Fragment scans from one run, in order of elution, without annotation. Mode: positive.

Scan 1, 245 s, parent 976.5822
ProductMz|Relative intensity
239.137|8
299.171|14
324.191|36
338.206|34
452.250|12
466.266|12
537.304|34
538.305|10
551.320|27
552.323|10
622.357|44
623.357|16
636.372|40
637.376|10
721.425|100
722.428|36
723.432|10
806.478|74
807.479|34
891.532|43
892.534|21
976.585|31

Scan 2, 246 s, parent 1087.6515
ProductMz|Relative intensity
239.134|3
324.187|3
338.204|10
339.220|3
466.266|5
537.304|4
551.317|12
622.356|9
623.370|3
636.372|15
637.376|5
721.423|41
722.435|14
723.435|5
806.477|34
807.477|19
808.485|5
891.531|24
892.530|9
976.587|7
977.596|4
1087.650|100

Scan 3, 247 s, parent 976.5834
ProductMz|Relative intensity
123.078|11
239.140|11
255.117|13
299.167|15
324.195|18
338.208|45
466.269|28
471.219|11
537.299|20
551.316|50
552.320|13
622.357|26
623.357|15
636.368|56
637.381|19
721.428|100
722.429|41
806.475|69
807.480|37
891.530|42
892.508|18
976.589|23

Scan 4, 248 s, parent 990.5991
ProductMz|Relative intensity
239.138|20
299.174|9
310.213|8
338.208|67
339.208|17
398.240|11
466.266|20
551.317|66
552.324|22
636.371|85
637.376|29
638.383|7
735.440|100
736.443|45
737.446|9
820.493|67
821.495|32
822.497|8
905.543|38
906.547|19
907.554|8
990.600|39

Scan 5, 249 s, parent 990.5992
ProductMz|Relative intensity
239.138|14
299.172|9
310.213|8
338.207|73
339.210|14
398.239|11
466.266|26
467.266|6
551.319|67
552.322|18
636.370|95
637.375|30
638.377|6
735.440|100
736.444|36
737.448|10
820.494|74
821.496|33
822.503|8
905.547|38
906.546|21
990.600|35

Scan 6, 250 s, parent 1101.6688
ProductMz|Relative intensity
239.139|2
299.174|2
338.206|15
339.211|3
398.238|2
466.266|6
551.320|19
552.321|6
636.372|29
637.375|9
735.440|40
736.440|16
737.444|4
820.493|35
821.496|14
822.497|3
905.546|16
906.547|10
907.551|2
990.596|6
991.597|4
1101.668|100

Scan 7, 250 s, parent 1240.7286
ProductMz|Relative intensity
736.457|1
820.495|1
821.498|1
905.543|1
907.552|1
991.603|2
992.608|1
1030.591|1
1123.641|2
1124.665|1
1240.728|100

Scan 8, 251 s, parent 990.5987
ProductMz|Relative intensity
239.139|16
299.170|8
310.213|8
338.207|77
339.210|15
398.240|10
466.266|25
467.268|6
551.319|64
552.321|19
636.372|91
637.375|31
638.377|6
735.440|100
736.443|40
737.448|10
820.494|73
821.497|32
822.500|9
905.546|39
906.550|19
990.600|34

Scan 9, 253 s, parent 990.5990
ProductMz|Relative intensity
239.139|18
299.171|11
310.212|10
338.207|94
339.210|17
398.238|12
466.267|27
467.271|7
551.319|74
552.321|22
636.372|98
637.376|33
638.376|7
735.440|100
736.445|38
737.446|10
820.494|67
821.496|31
822.502|7
905.547|36
906.551|17
990.599|24

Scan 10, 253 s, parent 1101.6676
ProductMz|Relative intensity
239.138|5
299.172|3
338.207|22
339.210|5
466.262|7
551.318|23
552.323|7
636.371|35
637.377|15
638.382|3
735.439|44
736.444|17
737.445|5
820.494|40
821.496|21
822.499|4
905.545|22
906.549|10
907.562|3
990.602|7
991.602|3
1101.668|100

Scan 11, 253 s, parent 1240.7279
ProductMz|Relative intensity
123.078|1
197.116|1
209.027|1
313.112|1
441.186|1
486.213|1
584.247|1
637.373|1
697.349|1
821.493|2
907.574|1
992.603|2
1030.588|1
1123.650|4
1124.691|1
1236.663|4
1237.669|5
1238.680|1
1240.728|100

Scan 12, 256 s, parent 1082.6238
ProductMz|Relative intensity
123.080|8
186.076|7
195.099|9
197.076|9
199.106|13
255.116|6
312.192|15
318.182|9
346.174|26
347.179|14
397.243|24
445.244|100
446.246|26
454.271|8
519.242|6
671.368|7
686.387|8
721.416|8
756.433|15
841.481|13
842.484|7
912.530|14

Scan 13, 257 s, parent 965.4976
ProductMz|Relative intensity
97.066|9
123.041|8
258.122|14
275.199|11
299.129|7
402.172|11
403.253|7
420.188|11
457.217|17
485.214|100
486.216|31
487.217|9
503.228|64
504.228|24
537.302|16
538.307|7
707.408|20
792.461|17
793.475|7
794.458|9
877.515|8
965.498|14

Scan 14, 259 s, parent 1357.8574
ProductMz|Relative intensity
338.209|14
466.266|5
551.318|18
552.322|5
636.374|31
637.376|10
735.441|49
736.443|21
737.451|5
820.493|59
821.497|26
822.503|6
905.546|43
906.546|21
990.600|100
991.602|50
992.607|18
993.617|4
1101.667|28
1102.673|19
1103.676|6
1354.814|5

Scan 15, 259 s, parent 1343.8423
ProductMz|Relative intensity
324.191|11
537.302|17
538.308|5
622.356|30
623.360|9
636.371|4
721.424|49
722.427|19
723.430|5
806.478|57
807.481|26
808.484|7
891.532|42
892.534|22
893.538|5
976.583|100
977.588|59
978.590|16
1087.653|30
1088.657|17
1089.665|6
1341.813|6

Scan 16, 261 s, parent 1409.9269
ProductMz|Relative intensity
795.423|1
817.398|1
990.601|1
1409.926|100

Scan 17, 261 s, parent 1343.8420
ProductMz|Relative intensity
338.209|8
537.305|7
551.318|11
622.355|9
636.369|23
637.374|7
721.425|45
722.427|18
806.476|58
807.481|31
891.532|40
892.533|24
893.536|6
976.583|100
977.585|52
978.587|17
1087.654|29
1088.650|16
1089.665|5
1339.795|12
1340.801|21
1341.807|16

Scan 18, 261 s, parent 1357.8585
ProductMz|Relative intensity
338.207|15
466.265|5
551.319|21
552.322|5
636.371|28
637.376|10
735.442|56
736.441|23
737.444|4
820.494|61
821.494|27
822.499|7
905.548|39
906.551|18
907.554|5
990.600|100
991.601|56
992.608|16
993.607|4
1101.668|27
1102.673|18
1103.672|6

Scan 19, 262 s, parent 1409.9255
ProductMz|Relative intensity
615.242|1
616.240|1
817.397|1
1409.925|100

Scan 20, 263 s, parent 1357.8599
ProductMz|Relative intensity
338.210|10
466.268|5
551.319|17
552.318|5
636.372|31
637.373|11
735.440|50
736.443|22
737.446|5
820.495|59
821.496|27
822.499|7
905.547|35
906.551|19
907.549|6
990.600|100
991.603|51
992.608|19
1101.670|28
1102.668|16
1103.680|6
1355.806|4

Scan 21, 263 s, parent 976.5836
ProductMz|Relative intensity
299.172|10
324.192|49
338.205|28
398.243|8
452.252|26
537.303|48
538.307|12
551.319|22
622.357|72
623.360|24
636.373|29
637.377|11
721.423|100
722.428|41
723.431|9
806.478|85
807.481|43
808.485|9
891.532|45
892.535|23
893.533|8
976.586|31

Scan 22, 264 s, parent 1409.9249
ProductMz|Relative intensity
1409.626|1
1409.925|100

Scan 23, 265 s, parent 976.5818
ProductMz|Relative intensity
239.136|19
324.194|34
334.179|17
338.210|30
339.210|13
398.243|43
452.250|14
537.306|27
538.312|15
551.317|37
552.326|14
622.357|55
623.356|13
636.373|33
637.376|16
721.424|100
722.430|39
806.476|61
807.481|23
891.533|29
892.543|21
976.585|29

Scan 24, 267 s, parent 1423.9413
ProductMz|Relative intensity
1423.941|100

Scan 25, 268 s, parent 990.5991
ProductMz|Relative intensity
239.139|15
299.172|8
310.212|8
338.208|77
339.211|16
398.239|9
466.266|24
467.271|6
551.319|61
552.322|21
636.372|93
637.373|32
735.440|100
736.445|40
737.448|11
820.495|72
821.498|34
822.502|9
905.547|41
906.550|19
907.554|6
990.601|32

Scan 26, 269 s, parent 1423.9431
ProductMz|Relative intensity
1423.943|100

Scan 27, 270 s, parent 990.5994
ProductMz|Relative intensity
239.138|14
299.172|11
310.213|7
338.208|81
339.210|14
398.241|11
466.267|25
467.270|7
551.320|65
552.322|21
636.371|90
637.375|33
638.381|8
735.440|100
736.443|45
737.445|10
820.493|79
821.496|33
822.499|9
905.546|41
906.551|18
990.598|31

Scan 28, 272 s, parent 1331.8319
ProductMz|Relative intensity
338.208|28
339.212|5
466.263|10
551.320|36
552.319|12
636.373|56
637.376|19
735.440|91
736.445|39
737.448|8
820.494|96
821.497|41
822.502|13
905.545|65
906.552|27
907.550|8
990.600|100
991.603|54
992.609|17
1101.669|73
1102.672|46
1103.674|14

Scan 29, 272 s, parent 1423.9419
ProductMz|Relative intensity
389.273|1
397.249|1
420.183|2
421.190|1
485.213|4
486.220|2
503.224|8
504.227|3
820.481|1
873.486|1
874.488|1
891.499|5
892.504|2
893.517|1
907.492|1
913.480|1
931.495|3
932.491|2
933.497|1
990.590|1
1069.621|1
1423.942|100

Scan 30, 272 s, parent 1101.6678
ProductMz|Relative intensity
338.206|17
398.240|3
466.264|6
483.292|3
485.216|6
503.225|7
551.318|22
552.321|6
636.375|33
637.375|10
638.374|3
735.440|43
736.443|15
737.441|5
820.496|38
821.497|16
822.504|4
891.500|3
905.543|21
906.549|13
990.600|7
1101.669|100

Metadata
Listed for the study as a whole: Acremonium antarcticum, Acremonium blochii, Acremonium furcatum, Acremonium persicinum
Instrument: impact HD
Preparation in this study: Fungi grown on Cheerios-based medium, extracted, analysed by LC-MS/MS on a Bruker impact HD QTOF.
Sample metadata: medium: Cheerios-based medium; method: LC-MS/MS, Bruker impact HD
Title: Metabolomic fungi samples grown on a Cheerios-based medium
